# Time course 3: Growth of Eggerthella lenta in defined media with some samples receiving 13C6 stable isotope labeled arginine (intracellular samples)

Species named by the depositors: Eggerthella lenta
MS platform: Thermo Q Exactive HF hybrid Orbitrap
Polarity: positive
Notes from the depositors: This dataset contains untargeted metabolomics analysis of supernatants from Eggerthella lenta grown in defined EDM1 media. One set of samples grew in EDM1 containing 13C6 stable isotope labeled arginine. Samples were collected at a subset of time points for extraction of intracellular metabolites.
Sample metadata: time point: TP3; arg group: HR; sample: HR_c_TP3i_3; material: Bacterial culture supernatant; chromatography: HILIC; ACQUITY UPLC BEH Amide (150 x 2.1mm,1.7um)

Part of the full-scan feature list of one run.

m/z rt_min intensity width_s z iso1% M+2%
117.9798 1.06 2.5e5 3 - - -
332.9117 1.06 2.4e5 7 - - -
192.1382 1.06 2.4e5 284 - - -
180.1596 1.06 2.4e5 8 - - -
100.5100 1.06 2.3e5 7 - - -
288.2173 1.06 2.1e5 4 - - -
181.1225 1.06 2.0e5 4 - - -
288.1810 1.06 2.0e5 3 - - -
505.7495 1.06 2.0e5 3 - - -
131.9744 1.06 1.8e5 2 - - -
116.9518 1.06 1.8e5 3 - - -
181.9931 1.06 1.8e5 9 - - -
150.0916 1.06 1.6e5 3 - - -
217.0978 1.06 1.2e5 14 - - -
116.9720 1.07 5.4e5 4 - - -
224.1859 1.07 5.3e5 2 - - -
287.2696 1.07 4.3e5 3 - - -
105.0448 1.07 3.5e5 12 - - -
105.0700 1.07 3.1e5 4 - - -
121.1013 1.07 3.0e5 5 - - -
280.2635 1.07 2.9e5 2 - - -
89.9399 1.07 2.0e5 15 - - -
159.1129 1.07 1.9e5 2 - - -
130.9665 1.07 1.8e5 4 - - -
95.0492 1.08 2.7e5 7 - - -
336.2383 1.08 2.4e5 4 - - -
115.0755 1.08 2.2e5 5 - - -
233.1218 1.08 1.4e5 3 - - -
197.1539 1.08 5.4e5 2 - - -
182.9756 1.08 4.0e5 6 - - -
183.1020 1.08 3.9e5 3 - - -
144.9754 1.08 3.5e5 9 - - -
656.4591 1.09 4.8e5 2 - - -
714.5005 1.09 3.9e5 2 2 76 -
692.4880 1.09 2.3e5 2 2 121 -
746.5627 1.10 4.2e5 2 - - -
258.2790 1.11 4.9e5 1 - - -
424.3632 1.11 4.6e5 3 - - -
200.2372 1.11 4.5e5 1 - - -
431.3848 1.11 4.4e5 2 - - -
855.0781 1.11 4.4e5 2 - - -
868.5924 1.11 4.2e5 1 - - -
128.1071 1.11 4.0e5 2 - - -
364.2333 1.11 3.9e5 2 - - -
268.2120 1.11 3.8e5 4 - - -
476.2654 1.11 3.7e5 1 - - -
339.1368 1.11 3.6e5 1 - - -
287.2332 1.11 3.5e5 2 - - -
182.9938 1.11 3.5e5 14 - - -
97.0649 1.11 3.4e5 6 - - -
209.1538 1.11 3.2e5 3 - - -
211.1331 1.11 3.1e5 4 - - -
141.0911 1.11 2.8e5 3 - - -
228.1598 1.11 2.7e5 2 - - -
847.5820 1.11 2.7e5 1 - - -
137.0962 1.11 2.5e5 6 - - -
170.1176 1.11 2.5e5 8 - - -
128.0707 1.11 2.5e5 9 - - -
816.5677 1.11 2.2e5 2 - - -
410.2751 1.11 2.0e5 2 - - -
137.9877 1.11 1.9e5 5 - - -
215.1038 1.11 1.9e5 7 - - -
214.9767 1.11 1.9e5 6 - - -
141.9280 1.11 1.8e5 6 - - -
101.0791 1.11 1.7e5 309 - - -
130.1592 1.12 5.5e5 2 - - -
73.0649 1.12 5.4e5 3 - - -
99.5123 1.12 5.0e5 7 - - -
128.9509 1.12 5.0e5 34 - - -
154.9903 1.12 4.9e5 2 - - -
111.0203 1.12 4.4e5 3 - - -
163.9907 1.12 4.3e5 3 - - -
402.3581 1.12 3.7e5 2 - - -
137.0001 1.12 3.4e5 5 - - -
114.0551 1.12 3.3e5 9 - - -
84.0809 1.12 3.0e5 3 - - -
145.1224 1.12 3.0e5 2 - - -
224.2007 1.12 2.5e5 64 - - -
77.9988 1.12 2.4e5 6 - - -
112.0180 1.12 2.1e5 3 - - -
125.9723 1.12 1.9e5 6 - - -
275.2331 1.13 2.9e5 2 - - -
86.0601 1.13 2.1e5 11 - - -
178.1593 1.13 1.9e5 7 - - -
198.0524 1.13 1.8e5 2 - - -
200.0745 1.14 7.9e4 4 - - -
90.0551 1.14 3.7e5 94 - - -
223.1545 1.14 3.4e5 4 - - -
214.9713 1.14 2.8e5 4 - - -
213.2134 1.14 2.7e5 4 - - -
196.1592 1.14 2.1e5 36 - - -
170.0272 1.14 2.1e5 9 - - -
182.9412 1.14 1.2e5 7 - - -
78.0422 1.14 1.2e5 5 - - -
318.9080 1.14 1.1e5 13 - - -
234.1152 1.14 1.1e5 7 - - -
94.0652 1.14 1.0e5 8 - - -
147.9775 1.14 9.8e4 36 - - -
166.0977 1.15 1.7e5 4 - - -
220.1326 1.15 7.2e4 4 - - -
145.9893 1.15 6.7e4 4 - - -
73.0843 1.15 6.6e4 12 - - -
198.1768 1.16 2.7e5 4 - - -
213.2077 1.16 1.2e5 3 - - -
144.9716 1.16 9.5e4 8 - - -
146.9736 1.16 9.5e4 5 - - -
173.9849 1.16 9.2e4 6 - - -
97.0397 1.16 9.1e4 4 - - -
367.9003 1.16 9.0e4 2 - - -
201.8654 1.16 7.5e4 10 - - -
141.9525 1.17 4.6e5 18 - - -
148.1333 1.17 4.1e5 4 - - -
355.8764 1.17 4.0e5 3 - - -
325.2486 1.17 3.8e5 4 - - -
198.1491 1.17 3.4e5 3 - - -
216.1598 1.17 2.7e5 4 - - -
115.0866 1.17 2.4e5 19 - - -
370.3065 1.17 2.1e5 4 - - -
144.9570 1.17 1.5e5 13 - - -
373.8870 1.17 1.4e5 4 - - -
235.9135 1.17 1.2e5 7 - - -
141.9471 1.17 1.2e5 7 - - -
127.9794 1.17 1.0e5 6 - - -
89.1073 1.17 1.0e5 10 - - -
139.9959 1.17 1.0e5 16 - - -
235.0260 1.17 1.0e5 9 - - -
102.0550 1.17 7.5e4 8 - - -
146.0812 1.17 6.8e4 6 - - -
286.2742 1.18 3.7e5 5 - - -
394.9074 1.18 1.6e5 4 - - -
252.9727 1.18 1.4e5 4 - - -
501.8066 1.18 1.4e5 5 - - -
314.8499 1.18 1.1e5 5 - - -
393.7951 1.18 9.0e4 5 - - -
145.0141 1.18 8.4e4 15 - - -
117.1022 1.18 5.3e4 3 - - -
378.8133 1.19 2.1e5 6 - - -
158.9724 1.19 1.6e5 38 - - -
248.8628 1.19 1.3e5 8 - - -
147.9521 1.19 1.2e5 9 - - -
116.9518 1.19 1.1e5 28 - - -
233.9149 1.19 1.1e5 7 - - -
245.8655 1.19 1.0e5 7 - - -
200.1916 1.19 9.7e4 13 - - -
537.7268 1.19 9.5e4 5 - - -
97.9723 1.19 9.0e4 5 - - -
159.1493 1.19 7.7e4 4 - - -
331.9162 1.19 6.7e4 6 - - -
108.0808 1.20 4.7e5 3 - - -
364.7978 1.20 4.2e5 9 - - -
318.8866 1.20 2.1e5 7 - - -
366.7983 1.20 1.8e5 7 - - -
174.9533 1.20 1.7e5 8 - - -
304.9024 1.20 1.7e5 7 - - -
226.0122 1.20 1.4e5 9 - - -
131.9744 1.20 1.4e5 15 - - -
276.8970 1.20 1.2e5 9 - - -
277.8602 1.20 1.2e5 6 - - -
390.7974 1.20 1.2e5 9 - - -
114.9670 1.20 1.2e5 23 - - -
141.9290 1.20 1.2e5 5 - - -
115.9794 1.20 1.2e5 9 - - -
404.8162 1.20 9.3e4 7 - - -
309.8953 1.20 9.3e4 9 - - -
391.7962 1.20 9.0e4 4 - - -
97.9653 1.20 7.9e4 6 - - -
131.9298 1.21 2.8e5 8 - - -
536.7275 1.21 1.4e5 5 - - -
266.2592 1.21 1.1e5 25 - - -
133.9270 1.21 1.1e5 5 - - -
362.8026 1.21 1.1e5 6 - - -
176.9595 1.21 8.7e4 4 - - -
540.7245 1.21 8.0e4 3 - - -
129.9587 1.22 2.4e5 42 - - -
174.1279 1.22 1.1e5 22 - - -
259.8942 1.22 1.0e5 4 - - -
651.6796 1.22 9.6e4 5 - - -
400.8451 1.22 9.6e4 4 - - -
410.8027 1.22 7.9e4 4 - - -
299.9127 1.22 5.4e5 7 - - -
111.0203 1.22 4.1e5 19 - - -
182.9948 1.22 3.8e5 12 - - -
158.9489 1.22 3.7e5 7 - - -
160.9646 1.22 3.5e5 7 - - -
154.9904 1.22 3.4e5 7 - - -
224.0122 1.22 3.2e5 17 - - -
144.9889 1.22 2.6e5 26 - - -
432.8227 1.22 2.4e5 7 - - -
275.2330 1.22 2.2e5 6 - - -
130.9666 1.22 2.0e5 10 - - -
341.9241 1.22 1.9e5 70 - - -
258.8859 1.22 1.7e5 6 - - -
154.1228 1.22 1.6e5 4 - - -
71.9710 1.22 1.6e5 9 - - -
184.5399 1.22 1.4e5 4 - - -
146.9873 1.22 1.3e5 10 - - -
155.9743 1.22 1.2e5 10 - - -
127.9677 1.22 1.2e5 12 - - -
272.9025 1.22 1.1e5 11 - - -
98.0136 1.22 9.9e4 2 - - -
